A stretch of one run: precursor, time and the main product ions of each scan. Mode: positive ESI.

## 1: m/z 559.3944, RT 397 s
m/z,I
447.267,0.04
321.690,0.02
321.248,0.04
321.189,0.05
299.676,0.03
299.174,0.06
278.224,0.15
277.221,0.73
259.210,0.04
234.197,0.19
233.194,1.00
221.143,0.03
217.173,0.02
209.120,0.09
191.110,0.04
177.116,0.15
166.097,0.05
165.094,0.37
163.114,0.06
159.119,0.03
150.069,0.03
149.098,0.11
148.086,0.04
147.083,0.30
135.119,0.03
135.083,0.05
134.091,0.04
133.088,0.54
122.070,0.05
121.066,0.52
119.088,0.03
119.051,0.04
93.070,0.03
90.064,0.02
89.061,0.48
87.045,0.04

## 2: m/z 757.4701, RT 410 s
m/z,I
757.473,1.00
757.346,0.01

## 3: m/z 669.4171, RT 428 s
m/z,I
669.418,1.00
667.405,0.58
128.952,0.03

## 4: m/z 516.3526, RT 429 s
m/z,I
514.311,0.42
278.221,0.53
277.215,0.82
128.954,0.55
121.066,0.57
117.054,1.00
89.060,0.55

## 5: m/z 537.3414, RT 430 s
m/z,I
537.340,1.00
535.324,0.12

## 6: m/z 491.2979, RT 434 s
m/z,I
491.297,1.00
379.177,0.04

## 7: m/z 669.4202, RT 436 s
m/z,I
669.420,1.00
345.204,0.08
133.083,0.03

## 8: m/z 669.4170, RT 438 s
m/z,I
669.418,1.00
667.369,0.31
666.363,0.85
177.115,0.04

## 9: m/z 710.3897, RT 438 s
m/z,I
710.393,1.00
691.467,0.10
277.218,0.14
233.190,0.08
184.073,0.08
177.112,0.09
176.052,0.08
133.083,0.15

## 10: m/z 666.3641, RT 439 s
m/z,I
666.366,1.00
664.461,0.05
607.386,0.04
339.280,0.03
278.218,0.03
277.219,0.05
233.189,0.09
165.093,0.03
147.079,0.03
133.084,0.05
128.948,0.04
89.060,0.04

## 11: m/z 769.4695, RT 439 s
m/z,I
769.470,1.00
124.082,0.02

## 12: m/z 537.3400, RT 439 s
m/z,I
537.342,1.00
199.091,0.03

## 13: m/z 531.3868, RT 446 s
m/z,I
531.387,1.00
165.092,0.08
148.078,0.04
133.081,0.05
121.064,0.04

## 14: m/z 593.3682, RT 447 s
m/z,I
593.369,1.00
593.289,0.02

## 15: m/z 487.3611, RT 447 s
m/z,I
487.359,1.00
197.047,0.04
165.089,0.04
133.089,0.04

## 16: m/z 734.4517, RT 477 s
m/z,I
734.451,1.00
699.404,0.02
375.233,0.03
325.214,0.03
177.111,0.03
144.075,0.04
133.087,0.08
124.081,0.03
89.059,0.07

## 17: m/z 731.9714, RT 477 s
m/z,I
375.226,0.29
188.103,0.23
177.109,0.46
166.089,0.54
133.086,1.00
117.088,0.28

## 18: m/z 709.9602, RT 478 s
m/z,I
655.396,0.32
184.073,0.84
177.113,0.59
144.081,0.32
133.085,0.56
131.069,0.34
89.059,1.00

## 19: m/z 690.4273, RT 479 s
m/z,I
690.425,1.00
679.441,0.02
200.958,0.01
177.112,0.03
133.083,0.04
89.058,0.03

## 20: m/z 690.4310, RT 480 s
m/z,I
690.431,1.00
651.408,0.02
232.920,0.02
144.077,0.02
133.088,0.02
117.092,0.02

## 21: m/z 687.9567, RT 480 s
m/z,I
133.085,0.68
117.090,0.91
89.061,1.00

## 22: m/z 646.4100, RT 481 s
m/z,I
646.409,1.00
643.911,0.01
271.158,0.01
213.092,0.02
177.113,0.01
144.082,0.01
133.089,0.02
89.061,0.03

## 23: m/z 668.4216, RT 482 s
m/z,I
668.424,1.00
393.215,0.04
166.092,0.04
133.086,0.07

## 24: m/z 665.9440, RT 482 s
m/z,I
665.427,1.00

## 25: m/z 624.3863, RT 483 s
m/z,I
624.387,0.12
622.032,1.00
558.022,0.05
540.011,0.12
477.991,0.06
475.997,0.03
455.989,0.02
393.973,0.03

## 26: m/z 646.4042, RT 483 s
m/z,I
646.401,1.00
133.087,0.06
89.059,0.05

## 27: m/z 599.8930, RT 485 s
m/z,I
133.085,0.94
128.952,0.88
89.060,1.00

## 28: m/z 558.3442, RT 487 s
m/z,I
558.345,1.00
543.265,0.03
351.226,0.03

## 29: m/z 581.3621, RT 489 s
m/z,I
581.366,1.00
476.006,0.05

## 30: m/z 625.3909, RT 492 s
m/z,I
625.390,0.05
623.031,0.27
622.029,1.00
558.015,0.04
541.006,0.02
540.006,0.11
477.990,0.05
475.993,0.03
393.968,0.03

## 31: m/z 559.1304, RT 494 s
m/z,I
559.130,1.00
358.069,0.04
357.070,0.10
356.067,0.05
301.213,0.03
301.054,0.03
299.062,0.03
287.009,0.04
286.009,0.05
285.007,0.03
283.049,0.08
281.051,0.03
268.999,0.05
268.000,0.03
266.999,0.05
227.041,0.06
226.059,0.04
225.058,0.06
223.061,0.07

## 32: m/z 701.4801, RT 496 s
m/z,I
701.481,0.93
185.075,0.05
184.072,1.00
124.999,0.02

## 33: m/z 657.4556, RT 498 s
m/z,I
657.455,1.00

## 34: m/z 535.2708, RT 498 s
m/z,I
535.271,1.00
508.283,0.04
507.273,0.07
506.229,0.03
447.210,0.04
436.258,0.04
435.255,0.05
434.210,0.02
433.201,0.03
355.068,0.04
282.279,0.05
223.064,0.03

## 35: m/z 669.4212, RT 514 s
m/z,I
669.417,1.00
667.891,0.05
667.406,0.10

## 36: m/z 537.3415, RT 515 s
m/z,I
537.341,1.00
355.069,0.05
282.277,0.10
184.891,0.08

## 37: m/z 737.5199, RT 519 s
m/z,I
737.517,1.00
734.456,0.03
199.096,0.03
188.102,0.04
186.122,0.03
184.071,0.03
177.113,0.08
175.131,0.04
133.085,0.09
124.079,0.04
117.092,0.06
89.059,0.11
80.052,0.03
73.027,0.03

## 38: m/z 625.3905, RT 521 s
m/z,I
625.394,0.07
623.031,0.25
622.028,1.00
558.017,0.03
541.008,0.03
540.005,0.12
477.989,0.06
475.993,0.03
455.986,0.03
393.970,0.02
331.954,0.02

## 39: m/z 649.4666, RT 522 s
m/z,I
649.464,1.00
647.414,0.05
646.898,0.11
646.399,0.09
645.893,0.04
346.789,0.04

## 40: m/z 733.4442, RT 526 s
m/z,I
733.441,1.00
730.976,0.06
730.465,0.06
313.196,0.06
233.190,0.08
184.069,0.14
177.114,0.07
133.084,0.07
117.090,0.06

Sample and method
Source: Homo sapiens
Instrument: maXis
Preparation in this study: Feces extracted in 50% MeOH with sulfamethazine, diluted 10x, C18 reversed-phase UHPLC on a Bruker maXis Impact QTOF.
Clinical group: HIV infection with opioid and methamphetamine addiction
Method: C18 RP-UHPLC, Bruker maXis Impact
Material: feces
Extract: 50% methanol
Treatment: no buffer
Title: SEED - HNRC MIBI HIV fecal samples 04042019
